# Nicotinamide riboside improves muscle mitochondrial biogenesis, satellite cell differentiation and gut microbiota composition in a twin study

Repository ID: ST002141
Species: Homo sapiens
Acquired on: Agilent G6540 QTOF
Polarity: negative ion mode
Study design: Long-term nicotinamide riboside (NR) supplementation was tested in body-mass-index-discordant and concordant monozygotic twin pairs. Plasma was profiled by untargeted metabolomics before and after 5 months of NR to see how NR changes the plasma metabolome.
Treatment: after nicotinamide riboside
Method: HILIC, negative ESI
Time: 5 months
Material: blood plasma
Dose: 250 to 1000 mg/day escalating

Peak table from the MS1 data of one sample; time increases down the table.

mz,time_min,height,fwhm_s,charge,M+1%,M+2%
470.995,1.68,1.2e3,32,-,-,-
296.997,1.68,1.1e3,22,-,-,-
506.995,1.68,1.1e3,32,-,-,-
250.993,1.68,9.2e2,36,-,-,-
529.001,1.68,9.1e2,26,-,-,-
748.995,1.68,8.2e2,11,-,-,-
228.992,1.68,7.9e2,20,-,-,-
468.997,1.69,1.1e3,22,-,-,-
320.998,1.69,1.1e3,24,-,-,-
434.993,1.69,1.1e3,6,-,-,-
416.996,1.69,9.5e2,20,-,-,-
558.993,1.69,9.4e2,21,-,-,-
556.995,1.69,9.3e2,32,-,-,-
458.987,1.69,9.2e2,3,-,-,-
292.990,1.69,8.1e2,9,-,-,-
665.007,1.70,9.3e2,12,-,-,-
406.995,1.71,1.1e3,10,-,-,-
813.012,1.71,1.0e3,12,-,-,-
483.002,1.71,1.0e3,4,-,-,-
457.000,1.71,9.5e2,4,-,-,-
392.994,1.71,9.1e2,23,-,-,-
849.005,1.71,8.2e2,34,-,-,-
428.997,1.71,8.2e2,5,-,-,-
226.995,1.72,1.1e3,17,-,-,-
466.997,1.72,1.1e3,7,-,-,-
563.001,1.72,9.3e2,5,-,-,-
398.995,1.72,8.4e2,9,-,-,-
478.992,1.72,8.1e2,5,-,-,-
447.001,1.72,8.0e2,7,-,-,-
284.993,1.72,7.9e2,3,-,-,-
474.993,1.73,1.0e3,19,-,-,-
522.994,1.73,9.9e2,16,-,-,-
764.992,1.73,8.9e2,4,-,-,-
715.013,1.73,8.4e2,10,-,-,-
490.995,1.74,1.1e3,34,-,-,-
543.000,1.74,1.0e3,33,-,-,-
675.000,1.74,9.7e2,6,-,-,-
797.004,1.74,8.6e2,18,-,-,-
741.003,1.74,8.2e2,17,-,-,-
695.007,1.74,8.1e2,17,-,-,-
324.997,1.75,1.1e3,8,-,-,-
334.987,1.75,9.5e2,7,-,-,-
775.005,1.75,8.8e2,23,-,-,-
460.993,1.75,8.1e2,7,-,-,-
588.999,1.76,9.0e2,38,-,-,-
581.002,1.76,8.9e2,19,-,-,-
479.000,1.76,8.3e2,4,-,-,-
592.999,1.77,1.2e3,25,-,-,-
438.999,1.77,1.1e3,5,-,-,-
340.997,1.77,1.0e3,8,-,-,-
624.997,1.77,9.3e2,13,-,-,-
484.995,1.77,9.1e2,18,-,-,-
366.996,1.77,8.3e2,7,-,-,-
767.006,1.77,8.0e2,9,-,-,-
597.002,1.78,9.9e2,20,-,-,-
378.999,1.78,9.9e2,15,-,-,-
576.996,1.78,9.8e2,21,1,44,-
259.001,1.78,9.4e2,20,-,-,-
709.006,1.78,8.9e2,23,-,-,-
594.997,1.78,8.8e2,39,-,-,-
404.998,1.78,8.8e2,9,-,-,-
660.999,1.78,8.3e2,14,-,-,-
747.000,1.78,8.1e2,10,-,-,-
330.998,1.78,8.1e2,12,-,-,-
402.998,1.79,1.0e3,19,-,-,-
240.990,1.79,9.6e2,4,-,-,-
492.999,1.79,8.6e2,6,-,-,-
354.987,1.79,8.3e2,2,-,-,-
430.988,1.79,7.9e2,4,-,-,-
360.994,1.80,1.1e3,18,-,-,-
516.993,1.80,9.7e2,7,-,-,-
695.001,1.80,9.7e2,15,-,-,-
619.001,1.80,9.6e2,21,-,-,-
819.008,1.80,8.2e2,23,-,-,-
733.000,1.80,8.0e2,5,-,-,-
643.004,1.81,1.1e3,26,-,-,-
388.996,1.81,1.0e3,15,-,-,-
455.002,1.81,1.0e3,9,-,-,-
370.996,1.81,9.9e2,15,-,-,-
362.996,1.81,9.8e2,10,-,-,-
274.995,1.81,9.2e2,7,-,-,-
801.002,1.81,8.2e2,35,-,-,-
380.998,1.81,8.2e2,12,-,-,-
348.994,1.82,1.0e3,20,-,-,-
466.992,1.82,9.4e2,6,-,-,-
418.993,1.82,9.3e2,16,-,-,-
805.008,1.82,8.4e2,5,-,-,-
717.002,1.82,8.0e2,14,-,-,-
368.994,1.83,1.1e3,6,-,-,-
522.999,1.83,1.1e3,18,-,-,-
478.994,1.83,1.0e3,3,-,-,-
655.001,1.83,9.9e2,32,-,-,-
382.996,1.84,1.2e3,57,-,-,-
681.000,1.84,1.1e3,40,-,-,-
436.994,1.84,1.0e3,25,-,-,-
542.991,1.84,1.0e3,16,-,-,-
560.998,1.84,9.9e2,39,-,-,-
412.990,1.84,8.7e2,7,-,-,-
304.994,1.85,9.4e2,18,-,-,-
561.003,1.85,9.0e2,7,-,-,-
637.001,1.85,8.9e2,14,-,-,-
435.000,1.85,8.8e2,10,-,-,-
663.001,1.86,1.0e3,36,-,-,-
698.997,1.86,1.0e3,20,-,-,-
480.996,1.86,9.9e2,12,-,-,-
236.980,1.86,9.7e2,16,-,-,-
511.001,1.86,9.4e2,12,-,-,-
316.997,1.86,8.9e2,7,-,-,-
725.000,1.86,8.4e2,61,-,-,-
352.995,1.86,8.3e2,11,-,-,-
306.995,1.87,1.3e3,8,-,-,-
468.991,1.87,1.0e3,4,-,-,-
602.999,1.87,9.8e2,18,-,-,-
579.002,1.87,9.7e2,23,-,-,-
514.997,1.87,9.7e2,36,-,-,-
414.996,1.87,9.5e2,16,-,-,-
781.003,1.87,9.2e2,12,-,-,-
600.999,1.87,9.1e2,10,-,-,-
416.993,1.87,9.1e2,15,-,-,-
364.998,1.87,8.9e2,6,-,-,-
657.006,1.87,8.3e2,7,-,-,-
633.003,1.87,8.3e2,28,-,-,-
909.013,1.87,8.0e2,4,-,-,-
230.988,1.88,1.1e3,18,-,-,-
461.000,1.88,1.1e3,10,-,-,-
544.998,1.88,1.0e3,40,-,-,-
238.995,1.88,9.4e2,12,-,-,-
384.991,1.88,9.0e2,4,-,-,-
749.008,1.88,8.1e2,5,-,-,-
244.987,1.89,1.2e3,12,-,-,-
605.001,1.89,1.2e3,20,-,-,-
524.999,1.89,1.1e3,26,-,-,-
423.001,1.89,1.1e3,24,-,-,-
535.001,1.89,9.7e2,18,-,-,-
346.996,1.89,9.2e2,18,-,-,-
386.987,1.89,8.5e2,5,-,-,-
420.996,1.90,1.2e3,24,-,-,-
368.989,1.90,1.0e3,33,-,-,-
448.994,1.90,9.4e2,17,-,-,-
827.005,1.90,8.7e2,10,-,-,-
356.994,1.91,1.2e3,23,-,-,-
432.994,1.91,1.0e3,12,-,-,-
438.996,1.91,9.9e2,29,-,-,-
467.001,1.91,9.3e2,7,-,-,-
645.001,1.91,9.3e2,40,-,-,-
354.996,1.91,9.3e2,10,-,-,-
292.989,1.91,8.8e2,26,-,-,-
454.995,1.92,1.3e3,23,-,-,-
608.998,1.92,1.2e3,12,-,-,-
606.998,1.92,1.1e3,23,-,-,-
582.995,1.92,1.1e3,8,-,-,-
664.998,1.92,1.0e3,29,-,-,-
494.992,1.92,9.3e2,21,-,-,-
520.999,1.92,9.3e2,31,-,-,-
742.998,1.92,9.0e2,12,-,-,-
691.000,1.92,8.4e2,18,-,-,-
228.991,1.92,8.4e2,21,-,-,-
304.990,1.92,8.2e2,5,-,-,-
554.999,1.93,1.2e3,26,-,-,-
512.999,1.93,1.1e3,20,-,-,-
696.999,1.93,1.0e3,54,-,-,-
474.997,1.93,1.0e3,20,-,-,-
673.000,1.93,1.0e3,24,-,-,-
366.997,1.93,9.3e2,20,-,-,-
510.997,1.93,8.8e2,17,-,-,-
312.992,1.93,8.5e2,21,-,-,-
671.011,1.93,8.5e2,5,-,-,-
274.992,1.93,8.4e2,4,-,-,-
338.992,1.94,1.1e3,16,-,-,-
549.002,1.94,1.1e3,32,-,-,-
446.992,1.94,1.0e3,12,-,-,-
669.007,1.94,9.4e2,25,-,-,-
610.999,1.94,8.1e2,21,-,-,-
526.997,1.95,1.0e3,18,-,-,-
622.999,1.95,9.4e2,15,-,-,-
787.006,1.95,9.1e2,4,-,-,-
468.997,1.96,1.1e3,29,-,-,-
455.004,1.96,1.0e3,9,-,-,-
428.994,1.96,1.0e3,17,-,-,-
424.991,1.96,9.9e2,37,-,-,-
286.989,1.96,9.3e2,8,-,-,-
398.999,1.96,9.1e2,17,-,-,-
570.996,1.96,8.3e2,19,-,-,-
366.988,1.97,1.0e3,5,-,-,-
603.006,1.97,9.1e2,4,-,-,-
957.010,1.97,8.4e2,10,-,-,-
721.004,1.97,8.3e2,24,-,-,-
322.991,1.97,8.3e2,6,-,-,-
553.001,1.97,8.3e2,10,-,-,-
759.000,1.97,8.0e2,19,-,-,-
284.996,1.97,8.0e2,14,-,-,-
671.001,1.98,1.0e3,25,-,-,-
410.991,1.98,9.6e2,10,-,-,-
490.991,1.98,9.5e2,14,-,-,-
392.987,1.98,9.5e2,4,-,-,-
259.000,1.98,8.9e2,7,-,-,-
821.011,1.98,8.2e2,10,-,-,-
572.998,1.99,1.0e3,97,-,-,-
476.992,1.99,1.0e3,19,-,-,-
555.004,1.99,1.0e3,5,-,-,-
761.005,1.99,9.5e2,4,-,-,-
649.003,1.99,9.5e2,18,-,-,-
593.002,1.99,9.4e2,18,-,-,-
430.996,1.99,8.6e2,20,-,-,-
532.998,2.00,1.2e3,27,-,-,-
522.997,2.00,1.1e3,23,-,-,-
341.000,2.00,1.0e3,20,-,-,-
486.998,2.00,9.4e2,11,-,-,-
558.995,2.00,9.2e2,48,-,-,-
538.994,2.00,8.7e2,9,-,-,-
849.006,2.00,8.6e2,16,-,-,-
841.009,2.00,8.4e2,38,-,-,-
534.991,2.01,8.8e2,7,-,-,-
789.002,2.01,8.2e2,14,-,-,-
739.001,2.01,8.2e2,24,-,-,-
809.007,2.01,8.1e2,19,-,-,-
529.003,2.03,1.0e3,9,-,-,-
352.991,2.03,9.8e2,8,-,-,-
426.990,2.03,9.6e2,25,-,-,-
226.994,2.03,9.5e2,15,-,-,-
302.989,2.03,8.8e2,13,-,-,-
619.000,2.04,1.2e3,18,-,-,-
434.998,2.04,1.1e3,14,-,-,-
779.005,2.04,9.3e2,2,-,-,-
707.000,2.04,9.2e2,20,-,-,-
344.985,2.04,9.0e2,9,-,-,-
684.997,2.04,9.0e2,12,-,-,-
396.993,2.05,1.2e3,10,-,-,-
466.994,2.05,1.0e3,8,-,-,-
354.998,2.05,9.7e2,6,-,-,-
563.004,2.05,9.1e2,6,-,-,-
461.001,2.05,8.9e2,10,-,-,-
484.999,2.05,8.6e2,10,-,-,-
444.992,2.05,8.6e2,7,-,-,-
677.002,2.05,8.3e2,19,-,-,-
767.008,2.05,8.0e2,17,-,-,-
500.994,2.06,1.2e3,54,-,-,-
598.998,2.06,9.3e2,24,-,-,-
503.001,2.06,9.1e2,4,-,-,-
412.997,2.06,9.0e2,4,-,-,-
616.996,2.07,1.1e3,6,-,-,-
480.996,2.07,9.7e2,36,-,-,-
499.005,2.07,9.5e2,4,-,-,-
567.001,2.07,9.4e2,21,-,-,-
274.993,2.07,9.1e2,4,-,-,-
452.991,2.07,8.5e2,6,-,-,-
342.989,2.08,9.3e2,19,-,-,-
524.995,2.08,8.8e2,20,-,-,-
640.999,2.08,8.2e2,11,-,-,-
380.997,2.09,1.1e3,15,-,-,-
540.996,2.09,1.1e3,76,-,-,-
623.001,2.09,9.1e2,15,-,-,-
625.002,2.09,8.9e2,15,-,-,-
533.000,2.09,8.8e2,6,-,-,-
518.995,2.09,8.7e2,26,-,-,-
486.991,2.09,8.6e2,3,-,-,-
875.015,2.09,8.3e2,8,-,-,-
318.991,2.10,1.1e3,10,-,-,-
566.994,2.10,1.1e3,9,-,-,-
564.999,2.10,1.0e3,15,-,-,-
447.000,2.10,1.0e3,7,-,-,-
212.996,2.10,9.2e2,6,-,-,-
656.346,2.10,8.8e2,4,-,-,-
644.998,2.10,8.0e2,17,-,-,-
403.000,2.10,8.0e2,6,-,-,-
528.997,2.11,1.0e3,37,-,-,-
256.987,2.11,1.0e3,21,-,-,-
415.001,2.11,9.7e2,18,-,-,-
418.996,2.11,8.7e2,3,-,-,-
592.995,2.11,8.6e2,6,-,-,-
488.991,2.12,1.0e3,10,-,-,-
513.001,2.12,9.3e2,3,-,-,-
492.998,2.12,8.0e2,21,-,-,-
485.000,2.13,1.1e3,19,-,-,-
651.003,2.13,9.6e2,43,-,-,-
683.000,2.13,8.7e2,7,-,-,-
544.995,2.13,8.2e2,20,-,-,-
362.993,2.13,8.0e2,19,-,-,-
452.995,2.14,1.1e3,21,-,-,-
582.998,2.14,1.0e3,11,-,-,-
346.994,2.14,8.6e2,15,-,-,-
304.990,2.14,8.2e2,9,-,-,-
675.000,2.15,1.2e3,6,-,-,-
585.000,2.15,9.9e2,34,-,-,-
554.997,2.15,9.8e2,10,-,-,-
432.997,2.15,9.5e2,15,-,-,-
746.999,2.15,8.8e2,54,-,-,-
703.003,2.15,8.7e2,14,-,-,-
370.995,2.15,8.4e2,14,-,-,-
570.995,2.16,1.0e3,13,-,-,-
412.989,2.16,8.2e2,12,-,-,-
300.996,2.17,1.2e3,6,-,-,-
619.007,2.17,1.0e3,6,-,-,-
602.992,2.17,8.6e2,4,-,-,-
661.000,2.17,8.3e2,14,-,-,-
542.993,2.17,8.3e2,7,-,-,-
630.996,2.17,8.0e2,7,-,-,-
580.998,2.18,1.0e3,34,-,-,-
600.996,2.18,1.0e3,9,-,-,-
350.997,2.18,1.0e3,4,-,-,-
617.002,2.18,1.0e3,9,-,-,-
508.989,2.18,9.0e2,6,-,-,-
771.004,2.18,8.2e2,29,-,-,-
486.998,2.19,1.1e3,13,-,-,-
569.001,2.19,9.6e2,57,-,-,-
388.993,2.20,9.1e2,31,-,-,-
519.002,2.20,8.8e2,7,-,-,-
298.996,2.20,8.8e2,4,-,-,-
402.991,2.20,8.4e2,4,-,-,-
688.999,2.20,8.0e2,7,-,-,-
316.988,2.21,1.0e3,20,-,-,-
593.003,2.21,8.9e2,18,-,-,-
226.994,2.21,8.8e2,6,-,-,-
428.994,2.21,8.5e2,24,-,-,-
436.999,2.22,1.1e3,16,-,-,-
529.005,2.22,9.2e2,6,-,-,-
394.989,2.22,9.2e2,17,-,-,-
372.995,2.22,8.8e2,3,-,-,-
637.002,2.22,8.6e2,40,-,-,-
510.993,2.22,8.3e2,12,-,-,-
625.008,2.23,1.0e3,7,-,-,-
705.000,2.23,9.0e2,24,-,-,-
434.995,2.23,8.8e2,7,-,-,-
304.988,2.23,8.5e2,6,-,-,-
697.009,2.23,8.4e2,6,-,-,-
889.007,2.23,8.1e2,50,-,-,-
376.988,2.24,1.2e3,10,-,-,-
366.991,2.24,1.0e3,13,-,-,-
695.004,2.24,8.5e2,35,-,-,-
713.002,2.24,8.2e2,21,-,-,-
462.996,2.25,1.0e3,68,-,-,-
659.004,2.25,9.9e2,12,-,-,-
687.002,2.25,9.6e2,26,-,-,-
607.003,2.25,8.1e2,15,-,-,-
763.006,2.25,8.0e2,11,-,-,-
632.999,2.26,1.0e3,12,-,-,-
448.994,2.26,9.7e2,8,-,-,-
322.992,2.26,9.5e2,18,-,-,-
320.996,2.26,9.3e2,4,-,-,-
575.000,2.26,8.4e2,34,-,-,-
274.995,2.27,1.1e3,12,-,-,-
288.994,2.27,9.2e2,34,-,-,-
787.005,2.27,9.0e2,26,-,-,-
444.991,2.27,8.3e2,12,-,-,-
478.997,2.28,1.1e3,37,-,-,-
498.999,2.28,1.1e3,17,-,-,-
278.988,2.28,8.4e2,13,-,-,-
707.007,2.28,8.3e2,12,-,-,-
248.962,2.29,1.2e3,25,-,-,-
467.000,2.29,1.0e3,18,-,-,-
336.987,2.29,8.9e2,9,-,-,-
368.989,2.29,8.8e2,6,-,-,-
767.003,2.29,8.3e2,14,-,-,-
292.986,2.29,8.1e2,9,-,-,-
564.995,2.30,1.0e3,12,-,-,-
226.991,2.30,1.0e3,12,-,-,-
391.001,2.30,9.5e2,7,-,-,-
522.993,2.30,9.2e2,4,-,-,-
256.984,2.30,8.9e2,5,-,-,-
404.998,2.30,8.5e2,6,-,-,-
517.000,2.31,9.5e2,17,-,-,-
488.992,2.31,9.1e2,7,-,-,-
863.007,2.31,8.2e2,24,-,-,-
494.997,2.31,7.9e2,21,-,-,-
300.993,2.32,1.2e3,46,-,-,-
550.997,2.32,1.1e3,40,-,-,-
534.997,2.32,1.1e3,18,-,-,-
614.999,2.32,1.0e3,24,-,-,-
346.998,2.32,9.3e2,4,-,-,-
682.998,2.32,9.2e2,9,-,-,-
332.998,2.32,9.2e2,5,-,-,-
552.995,2.32,8.5e2,35,-,-,-
642.995,2.32,8.4e2,11,-,-,-
286.994,2.33,9.5e2,6,-,-,-
296.996,2.33,9.0e2,39,-,-,-
413.001,2.33,8.3e2,8,-,-,-
474.992,2.34,1.2e3,7,-,-,-
348.993,2.34,1.0e3,7,-,-,-
588.991,2.34,9.4e2,11,-,-,-
693.002,2.34,9.2e2,21,-,-,-
618.997,2.34,8.5e2,4,-,-,-
719.005,2.34,8.5e2,9,-,-,-
883.011,2.34,8.1e2,23,-,-,-
602.999,2.35,1.1e3,19,-,-,-
590.995,2.35,1.0e3,33,-,-,-
400.988,2.35,9.3e2,8,-,-,-
538.998,2.35,8.9e2,29,-,-,-
681.001,2.35,8.8e2,28,-,-,-
245.000,2.35,8.0e2,4,-,-,-
396.994,2.36,1.2e3,50,-,-,-
522.997,2.36,1.1e3,50,-,-,-
338.993,2.36,1.1e3,12,-,-,-
617.002,2.36,1.0e3,19,-,-,-
406.996,2.37,1.1e3,56,-,-,-
504.997,2.37,1.1e3,36,-,-,-
396.990,2.37,1.0e3,14,-,-,-
657.000,2.37,1.0e3,40,-,-,-
565.002,2.37,9.1e2,6,-,-,-
658.997,2.37,8.9e2,9,-,-,-
518.994,2.37,8.7e2,7,-,-,-
